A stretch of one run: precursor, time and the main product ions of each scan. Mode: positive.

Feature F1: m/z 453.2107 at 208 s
[135.113]=62 [143.008]=68 [159.029]=82 [163.007]=82 [201.162]=73
[213.120]=62 [235.140]=125 [259.200]=71 [275.162]=73 [277.086]=62
[277.177]=1000 [337.093]=120 [339.064]=62 [354.688]=68 [365.146]=62
[366.027]=62 [381.196]=101 [400.096]=73 [408.946]=73 [451.194]=92
[451.310]=120 [453.216]=889

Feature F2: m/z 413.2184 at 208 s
[99.077]=39 [101.055]=34 [105.066]=42 [119.082]=69 [121.098]=1000
[122.103]=83 [125.093]=172 [141.017]=31 [145.098]=165 [159.114]=55
[163.107]=24 [201.161]=90 [202.168]=30 [217.081]=26 [219.174]=250
[220.176]=26 [235.169]=62 [236.174]=32 [237.186]=364 [238.186]=65
[395.209]=47 [413.223]=35

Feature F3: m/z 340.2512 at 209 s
[76.999]=27 [93.066]=36 [94.028]=40 [122.019]=31 [144.054]=46
[157.049]=28 [163.073]=115 [179.144]=27 [201.094]=42 [217.124]=27
[247.153]=39 [288.025]=33 [298.963]=45 [305.087]=45 [308.187]=31
[319.136]=37 [323.180]=55 [323.233]=40 [338.109]=1000 [338.181]=36
[338.234]=52 [340.249]=164

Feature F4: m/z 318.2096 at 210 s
[76.999]=432 [78.002]=67 [78.997]=89 [85.023]=103 [94.029]=1000
[105.028]=164 [133.098]=67 [149.060]=142 [150.060]=84 [165.160]=153
[179.142]=100 [207.174]=84 [242.182]=100 [257.196]=78 [272.111]=67
[275.095]=67 [275.199]=75 [277.032]=92 [277.937]=70 [296.085]=86
[316.247]=92 [318.213]=131

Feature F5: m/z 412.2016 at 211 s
[91.045]=26 [110.101]=23 [113.057]=29 [115.072]=42 [119.082]=46
[120.086]=23 [121.098]=1000 [122.102]=87 [125.094]=135 [133.097]=56
[158.112]=24 [161.097]=24 [199.145]=25 [201.159]=27 [217.029]=41
[217.157]=50 [233.149]=37 [235.169]=143 [237.187]=47 [252.117]=25
[294.130]=25 [393.182]=38

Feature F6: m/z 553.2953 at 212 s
[85.021]=13 [117.072]=12 [130.085]=14 [131.082]=13 [133.089]=12
[144.096]=15 [145.096]=13 [151.074]=13 [164.039]=13 [247.121]=13
[263.127]=13 [274.110]=48 [295.169]=12 [331.190]=61 [339.200]=31
[341.208]=20 [357.203]=21 [358.205]=15 [424.250]=17 [437.180]=13
[437.217]=19 [553.293]=1000

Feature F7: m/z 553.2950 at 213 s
[130.084]=18 [164.035]=19 [183.059]=16 [201.161]=12 [247.135]=12
[263.128]=11 [274.117]=16 [323.201]=16 [331.194]=32 [337.102]=16
[339.193]=25 [341.217]=28 [342.223]=14 [342.282]=14 [343.228]=19
[343.260]=21 [357.206]=35 [358.206]=13 [377.230]=11 [413.971]=13
[424.260]=21 [553.295]=1000

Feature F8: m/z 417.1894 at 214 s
[99.079]=60 [119.082]=172 [120.085]=104 [130.047]=83 [134.960]=86
[189.167]=115 [199.019]=122 [200.157]=68 [202.169]=86 [203.176]=117
[205.148]=57 [217.029]=1000 [220.993]=60 [221.187]=91 [241.156]=255
[242.146]=117 [269.058]=73 [294.227]=76 [372.175]=60 [382.091]=83
[415.311]=83 [417.184]=474

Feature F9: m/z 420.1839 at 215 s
[152.030]=62 [186.017]=90 [198.030]=44 [199.020]=51 [202.018]=55
[217.030]=59 [218.198]=39 [220.882]=37 [221.000]=39 [227.167]=44
[229.123]=53 [242.158]=37 [257.132]=40 [285.909]=48 [294.137]=40
[295.146]=101 [333.172]=55 [337.109]=62 [385.200]=42 [402.161]=50
[418.193]=64 [420.182]=1000

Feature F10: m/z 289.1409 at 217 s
[123.115]=71 [136.113]=77 [204.943]=77 [240.969]=63 [262.107]=63
[284.892]=54 [286.266]=66 [289.140]=1000

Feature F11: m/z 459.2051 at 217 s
[85.059]=28 [103.054]=47 [105.031]=27 [119.083]=89 [121.097]=1000
[122.101]=152 [135.112]=75 [145.100]=40 [159.025]=36 [163.108]=177
[171.080]=49 [199.147]=55 [217.157]=89 [247.153]=41 [265.158]=192
[442.191]=22 [459.204]=53

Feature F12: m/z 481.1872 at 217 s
[122.105]=22 [159.023]=29 [165.158]=32 [189.159]=35 [191.183]=24
[197.049]=18 [235.151]=25 [242.965]=20 [285.186]=114 [293.210]=25
[300.007]=24 [302.221]=61 [305.155]=471 [306.158]=149 [307.153]=45
[341.692]=34 [388.002]=19 [403.104]=19 [410.977]=35 [425.179]=21
[478.241]=92 [481.185]=1000

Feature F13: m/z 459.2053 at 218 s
[93.065]=32 [103.055]=34 [119.084]=57 [121.098]=1000 [122.103]=124
[135.114]=53 [136.118]=37 [145.100]=39 [157.099]=35 [159.120]=26
[163.111]=185 [164.110]=27 [171.083]=28 [199.146]=23 [215.055]=21
[217.157]=126 [247.150]=42 [248.151]=22 [265.161]=161 [266.167]=23
[267.163]=21 [459.209]=27

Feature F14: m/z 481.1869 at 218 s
[143.012]=35 [162.114]=34 [163.109]=35 [163.145]=46 [181.084]=29
[207.180]=56 [217.160]=45 [273.230]=53 [295.117]=34 [305.094]=39
[305.155]=681 [306.157]=102 [307.192]=35 [333.148]=33 [334.142]=30
[344.969]=39 [428.020]=34 [433.122]=35 [434.163]=35 [446.002]=33
[478.231]=32 [481.188]=1000

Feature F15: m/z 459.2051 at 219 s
[99.038]=111 [119.083]=169 [121.098]=1000 [135.998]=68 [142.937]=62
[149.057]=98 [163.107]=404 [199.147]=68 [217.152]=91 [248.156]=68
[265.169]=163 [266.944]=62 [290.141]=114 [312.992]=59 [326.036]=85
[337.100]=62 [364.147]=94 [364.266]=72 [405.041]=85 [407.114]=91
[418.080]=65 [419.218]=107

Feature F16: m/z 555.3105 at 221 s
[130.085]=20 [133.099]=13 [144.097]=16 [157.048]=16 [159.075]=11
[183.063]=21 [189.164]=12 [203.182]=15 [209.077]=11 [247.136]=11
[267.153]=15 [274.115]=18 [333.202]=45 [334.208]=11 [343.239]=11
[345.240]=146 [346.246]=19 [359.219]=15 [363.261]=12 [394.302]=19
[467.205]=12 [555.312]=1000

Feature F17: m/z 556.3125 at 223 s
[105.029]=200 [130.089]=248 [154.963]=184 [179.057]=200 [183.065]=232
[189.166]=208 [193.205]=192 [203.173]=256 [325.043]=192 [327.053]=200
[342.073]=216 [345.227]=208 [348.121]=280 [351.990]=192 [363.188]=216
[379.216]=256 [381.201]=320 [469.140]=184 [497.251]=232 [537.082]=216
[540.235]=296 [556.314]=1000

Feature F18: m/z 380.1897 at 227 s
[118.029]=93 [119.082]=1000 [120.086]=106 [122.023]=281 [124.016]=39
[130.043]=31 [140.984]=28 [146.021]=57 [151.079]=31 [161.102]=32
[164.035]=373 [165.032]=31 [166.037]=85 [204.063]=58 [217.154]=257
[222.928]=35 [226.154]=44 [237.140]=33 [324.135]=45 [336.368]=32
[338.001]=31 [351.868]=36

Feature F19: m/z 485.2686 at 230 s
[121.103]=55 [162.110]=1000 [163.115]=37 [197.003]=37 [198.018]=41
[201.992]=63 [205.198]=45 [218.978]=37 [222.974]=65 [267.057]=43
[269.018]=37 [339.811]=53 [398.438]=39 [402.063]=55 [426.190]=261
[449.986]=47 [450.969]=55 [452.987]=43 [454.801]=45 [480.038]=43
[483.130]=51 [485.270]=335

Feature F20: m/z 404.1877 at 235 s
[149.057]=59 [171.095]=45 [186.019]=187 [197.011]=68 [219.177]=125
[283.988]=57 [284.854]=59 [308.985]=71 [310.106]=65 [331.212]=57
[337.050]=51 [337.923]=45 [360.972]=59 [362.168]=57 [362.959]=59
[395.025]=54 [404.187]=1000

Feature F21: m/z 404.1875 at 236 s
[125.123]=33 [149.049]=46 [163.071]=26 [166.911]=36 [170.991]=41
[186.019]=222 [187.016]=31 [275.148]=35 [277.162]=33 [300.068]=38
[300.121]=40 [310.112]=31 [312.042]=48 [316.167]=33 [325.083]=45
[340.862]=46 [344.910]=31 [360.982]=51 [362.169]=31 [391.090]=40
[404.188]=1000

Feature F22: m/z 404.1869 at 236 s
[133.965]=32 [147.079]=44 [176.990]=43 [177.010]=26 [195.007]=41
[222.048]=35 [261.113]=41 [275.143]=32 [313.026]=29 [316.166]=60
[337.112]=44 [342.227]=38 [344.811]=32 [347.108]=49 [352.912]=26
[362.174]=43 [363.204]=35 [370.012]=34 [375.133]=26 [392.039]=34
[402.219]=29 [404.187]=1000

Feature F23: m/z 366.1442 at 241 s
[115.954]=119 [123.010]=188 [136.922]=112 [151.105]=169 [214.974]=138
[240.122]=212 [260.967]=125 [275.197]=125 [291.348]=106 [309.167]=169
[314.862]=131 [316.071]=188 [335.947]=144 [345.087]=144 [348.194]=169
[364.112]=106 [366.140]=1000

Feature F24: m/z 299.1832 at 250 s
[115.071]=52 [136.990]=83 [202.798]=35 [226.070]=54 [230.075]=44
[254.940]=46 [290.912]=50 [299.181]=1000

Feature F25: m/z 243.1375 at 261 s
[241.952]=61 [242.164]=113 [242.281]=91 [243.137]=1000

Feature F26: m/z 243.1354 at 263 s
[131.002]=26 [145.102]=37 [176.086]=44 [179.011]=27 [236.988]=34
[243.134]=1000

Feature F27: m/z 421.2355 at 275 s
[99.983]=65 [216.924]=43 [240.999]=57 [247.128]=65 [315.122]=51
[321.143]=141 [349.919]=43 [354.196]=46 [356.778]=62 [375.181]=59
[383.840]=51 [399.009]=51 [400.226]=43 [419.118]=54 [421.237]=1000

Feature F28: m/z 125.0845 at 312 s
[84.053]=1000

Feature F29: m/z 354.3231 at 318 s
[76.999]=74 [78.003]=101 [95.012]=95 [99.061]=88 [111.111]=125
[117.072]=182 [121.063]=84 [129.068]=91 [145.104]=108 [147.081]=74
[181.125]=71 [239.161]=81 [295.149]=74 [297.299]=81 [311.282]=88
[313.293]=426 [314.283]=105 [331.306]=1000 [332.303]=544 [333.309]=74
[351.303]=78 [354.322]=692

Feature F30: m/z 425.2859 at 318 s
[215.939]=53 [239.083]=53 [256.816]=75 [293.140]=75 [311.095]=58
[358.980]=72 [365.148]=155 [366.147]=50 [423.183]=50 [425.289]=1000

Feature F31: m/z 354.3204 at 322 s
[76.998]=217 [77.019]=111 [79.017]=75 [113.066]=78 [117.076]=81
[127.084]=72 [131.086]=178 [135.086]=96 [147.081]=145 [251.272]=69
[257.219]=78 [295.282]=72 [311.289]=69 [313.297]=392 [331.268]=111
[331.307]=1000 [332.284]=75 [332.306]=193 [333.290]=72 [333.310]=75
[352.218]=102 [354.320]=840

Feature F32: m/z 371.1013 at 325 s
[75.024]=89 [95.010]=50 [149.060]=111 [167.991]=50 [248.990]=59
[266.995]=137 [270.974]=61 [281.051]=135 [285.009]=489 [286.003]=52
[299.064]=137 [312.324]=67 [331.287]=50 [339.043]=54 [350.281]=52
[353.991]=65 [355.071]=1000 [356.067]=374 [356.974]=57 [357.071]=163
[358.066]=74 [369.294]=59

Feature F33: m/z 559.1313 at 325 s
[206.878]=12 [223.040]=19 [223.064]=36 [225.073]=12 [282.042]=16
[285.006]=17 [301.063]=19 [302.059]=20 [305.019]=11 [355.071]=23
[357.069]=92 [371.104]=18 [372.064]=13 [372.103]=22 [373.101]=47
[431.103]=12 [432.249]=12 [447.107]=19 [502.882]=19 [518.934]=12
[522.914]=13 [559.131]=1000

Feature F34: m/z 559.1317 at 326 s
[209.028]=9 [223.063]=62 [225.059]=34 [226.065]=11 [227.041]=13
[269.002]=14 [287.006]=10 [297.077]=10 [298.087]=19 [299.077]=17
[302.064]=8 [355.076]=12 [356.076]=25 [357.068]=50 [358.054]=10
[359.064]=10 [371.096]=19 [372.099]=25 [373.106]=26 [374.099]=24
[534.228]=9 [559.131]=1000

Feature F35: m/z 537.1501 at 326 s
[223.056]=271 [224.062]=162 [225.043]=310 [225.117]=93 [227.032]=85
[281.048]=121 [282.278]=104 [285.004]=211 [286.009]=88 [287.015]=90
[297.102]=77 [299.060]=649 [300.073]=126 [301.080]=118 [354.977]=77
[355.071]=1000 [356.068]=332 [357.078]=110 [371.098]=808 [372.106]=370
[373.096]=310 [395.844]=79

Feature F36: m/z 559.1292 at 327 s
[165.048]=33 [208.956]=30 [223.068]=59 [225.075]=29 [226.043]=35
[227.042]=28 [231.073]=33 [257.066]=35 [267.990]=29 [280.193]=28
[287.005]=43 [338.097]=30 [356.076]=55 [370.678]=43 [372.089]=59
[373.116]=37 [375.079]=25 [431.109]=38 [544.381]=28 [551.590]=26
[557.375]=47 [559.129]=1000

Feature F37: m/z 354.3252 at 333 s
[83.077]=65 [99.058]=84 [117.067]=73 [126.077]=81 [131.083]=104
[132.086]=208 [145.104]=129 [147.080]=230 [149.101]=70 [184.079]=101
[195.212]=67 [215.172]=98 [233.189]=79 [293.270]=67 [313.288]=169
[314.290]=112 [331.305]=1000 [332.310]=93 [333.313]=115 [334.834]=65
[343.219]=79 [350.343]=65

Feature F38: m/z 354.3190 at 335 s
[75.019]=151 [77.002]=115 [95.009]=59 [115.036]=59 [115.960]=68
[117.071]=56 [131.085]=118 [145.096]=59 [159.116]=61 [293.302]=59
[295.311]=68 [312.975]=56 [313.292]=193 [314.303]=99 [324.306]=61
[330.897]=61 [331.305]=1000 [332.310]=369 [333.305]=151 [349.326]=66
[352.121]=61 [354.324]=320

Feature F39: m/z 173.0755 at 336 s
[131.925]=34 [133.927]=185 [153.933]=44 [173.075]=1000

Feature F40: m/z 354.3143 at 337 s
[77.000]=127 [85.043]=92 [93.032]=66 [95.011]=66 [101.040]=78
[107.047]=101 [113.079]=81 [115.958]=75 [127.089]=55 [131.089]=75
[147.081]=118 [259.870]=66 [272.241]=75 [311.314]=81 [313.306]=127
[331.299]=1000 [332.304]=236 [335.307]=84 [342.001]=81 [349.318]=150
[352.132]=98 [354.318]=357

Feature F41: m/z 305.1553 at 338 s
[137.137]=132 [164.909]=57 [215.136]=63 [248.854]=88 [280.845]=63
[300.902]=79 [303.143]=53 [305.156]=1000

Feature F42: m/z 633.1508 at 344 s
[223.066]=40 [224.064]=24 [225.062]=46 [241.090]=15 [281.048]=22
[297.082]=20 [299.071]=31 [337.085]=16 [337.154]=15 [355.072]=46
[356.067]=47 [357.066]=52 [358.070]=55 [360.030]=17 [361.030]=31
[371.107]=67 [372.099]=60 [373.100]=107 [374.111]=30 [447.120]=61
[449.113]=19 [633.150]=1000

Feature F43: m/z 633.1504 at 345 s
[223.063]=45 [225.057]=72 [285.007]=21 [297.082]=31 [299.069]=44
[300.059]=20 [300.085]=22 [301.064]=21 [355.076]=58 [356.074]=46
[357.067]=75 [358.065]=23 [359.026]=18 [361.023]=25 [371.100]=45
[372.099]=73 [373.098]=100 [374.102]=27 [375.096]=30 [431.086]=30
[447.115]=41 [633.149]=1000

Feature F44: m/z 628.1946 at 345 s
[223.063]=631 [224.068]=127 [225.043]=250 [226.041]=114 [281.051]=102
[285.011]=210 [286.005]=95 [297.084]=134 [299.063]=323 [300.060]=131
[355.070]=925 [356.071]=408 [357.069]=124 [371.103]=1000 [372.105]=337
[373.098]=258 [391.312]=84 [429.085]=114 [430.086]=94 [445.117]=198
[446.123]=124 [625.036]=80

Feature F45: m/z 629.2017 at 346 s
[223.062]=587 [224.062]=177 [289.946]=92 [297.079]=148 [299.061]=289
[300.061]=99 [301.070]=121 [355.070]=707 [356.074]=325 [357.064]=245
[359.016]=136 [371.103]=1000 [372.106]=345 [373.077]=238 [373.109]=211
[391.321]=102 [429.086]=165 [430.094]=143 [445.121]=413 [446.113]=124
[447.121]=255 [625.547]=97

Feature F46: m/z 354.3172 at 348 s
[89.031]=63 [95.011]=182 [117.072]=109 [129.070]=91 [131.085]=114
[135.088]=61 [139.154]=61 [145.105]=81 [163.118]=73 [221.133]=68
[253.037]=63 [275.254]=61 [294.178]=66 [295.283]=185 [303.930]=86
[313.248]=78 [313.295]=385 [314.315]=106 [331.301]=1000 [332.311]=375
[352.185]=68 [354.320]=696

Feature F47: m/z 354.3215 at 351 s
[75.022]=88 [77.000]=216 [89.036]=129 [95.016]=106 [95.087]=60
[97.039]=60 [111.059]=91 [117.077]=142 [131.084]=52 [149.097]=62
[233.187]=58 [243.083]=69 [261.024]=84 [263.124]=47 [289.245]=54
[295.283]=62 [313.293]=321 [314.302]=95 [331.304]=1000 [332.305]=384
[352.225]=75 [354.320]=418

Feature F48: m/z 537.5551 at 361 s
[281.296]=276 [282.278]=1000 [283.282]=247 [284.285]=25 [299.306]=560
[300.310]=128 [381.798]=25 [489.812]=54 [507.814]=23 [519.533]=22

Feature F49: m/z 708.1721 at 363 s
[158.984]=81 [223.066]=62 [224.994]=70 [299.054]=121 [300.064]=151
[337.115]=72 [339.106]=57 [356.090]=62 [357.068]=79 [360.032]=57
[362.034]=74 [365.133]=357 [373.103]=106 [396.950]=81 [431.059]=55
[446.124]=104 [495.008]=59 [503.411]=55 [506.279]=57 [681.234]=64
[704.893]=91 [708.168]=1000

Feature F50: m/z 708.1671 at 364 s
[212.015]=30 [223.065]=43 [225.059]=48 [281.059]=38 [283.043]=75
[297.086]=46 [299.081]=27 [357.055]=40 [358.068]=56 [361.027]=60
[365.138]=88 [372.107]=59 [373.094]=101 [374.095]=60 [375.103]=29
[431.092]=54 [446.130]=31 [447.117]=37 [448.118]=50 [449.090]=28
[700.297]=35 [708.168]=1000

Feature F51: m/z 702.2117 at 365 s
[223.062]=764 [224.060]=120 [225.039]=195 [281.053]=107 [285.012]=111
[297.082]=389 [298.086]=164 [299.061]=368 [337.102]=141 [355.068]=714
[356.076]=377 [357.073]=282 [359.030]=334 [371.104]=1000 [372.100]=303
[373.099]=427 [429.088]=387 [430.091]=404 [431.089]=123 [445.122]=768
[446.120]=323 [447.118]=154

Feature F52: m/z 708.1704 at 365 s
[91.053]=72 [167.055]=96 [176.987]=72 [217.101]=77 [299.083]=142
[300.052]=89 [302.057]=89 [337.094]=139 [338.126]=84 [355.075]=125
[360.031]=108 [360.060]=79 [361.022]=106 [365.144]=199 [372.104]=168
[374.107]=132 [433.085]=72 [435.966]=87 [448.128]=99 [466.670]=70
[685.589]=70 [708.164]=1000

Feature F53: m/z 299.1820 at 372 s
[80.946]=84 [109.097]=41 [127.110]=75 [141.959]=75 [211.094]=58
[233.030]=41 [233.904]=43 [233.968]=46 [234.897]=38 [237.996]=58
[238.083]=84 [239.153]=84 [280.127]=84 [284.175]=84 [294.888]=48
[299.185]=1000

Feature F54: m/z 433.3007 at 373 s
[129.047]=78 [155.072]=62 [163.071]=59 [178.996]=116 [179.996]=81
[180.979]=56 [196.984]=75 [197.011]=172 [217.009]=65 [228.999]=105
[265.074]=81 [267.094]=151 [272.053]=59 [281.094]=113 [312.049]=75
[343.184]=65 [351.187]=118 [352.174]=65 [365.962]=70 [399.780]=59
[411.785]=70 [433.298]=1000

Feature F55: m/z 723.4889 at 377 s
[178.906]=45 [308.816]=66 [327.872]=49 [383.130]=64 [428.899]=45
[439.205]=176 [495.264]=309 [496.282]=55 [497.278]=64 [551.328]=297
[552.327]=89 [607.395]=439 [608.390]=180 [620.415]=70 [622.035]=53
[660.965]=45 [663.399]=169 [663.454]=1000 [664.454]=490 [665.459]=95
[685.437]=256 [686.432]=123

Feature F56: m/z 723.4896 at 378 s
[327.079]=29 [353.275]=30 [361.278]=30 [383.138]=44 [439.200]=134
[461.415]=33 [495.266]=235 [496.270]=121 [497.278]=60 [551.331]=536
[552.330]=131 [607.393]=449 [608.329]=40 [608.398]=174 [609.409]=76
[627.281]=47 [663.451]=1000 [664.458]=499 [665.460]=81 [666.121]=31
[685.440]=431 [686.447]=122

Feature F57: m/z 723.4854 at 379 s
[384.146]=27 [439.204]=62 [495.266]=156 [496.270]=47 [497.280]=31
[551.329]=226 [552.333]=97 [607.393]=281 [608.395]=150 [609.397]=38
[663.453]=1000 [664.459]=524 [665.464]=130 [685.440]=315 [686.441]=92

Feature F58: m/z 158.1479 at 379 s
[74.931]=67 [92.941]=54 [115.960]=345 [117.954]=253 [135.965]=46
[148.957]=59 [151.983]=62 [158.151]=1000

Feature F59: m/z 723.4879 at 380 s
[327.079]=22 [383.149]=42 [384.143]=46 [439.202]=115 [440.201]=30
[495.267]=304 [496.270]=74 [497.296]=25 [551.329]=297 [552.336]=118
[553.341]=23 [607.389]=417 [608.393]=177 [609.400]=48 [663.323]=23
[663.455]=1000 [664.458]=541 [665.450]=45 [665.477]=61 [685.437]=364
[686.440]=147 [687.449]=24

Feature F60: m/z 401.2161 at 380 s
[117.957]=84 [199.074]=94 [278.081]=118 [299.150]=128 [327.000]=96
[352.680]=1000 [353.178]=394 [353.678]=347 [354.186]=298 [354.683]=163
[357.997]=108 [360.197]=106 [360.696]=138 [368.000]=130 [369.001]=133
[377.002]=160 [378.004]=507 [380.684]=128 [387.010]=121 [389.710]=140
[391.243]=118 [399.314]=202

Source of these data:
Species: Homo sapiens
Mass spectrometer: maXis
Clinical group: healthy
Material: urine
Project: DrugMetabolism
MassIVE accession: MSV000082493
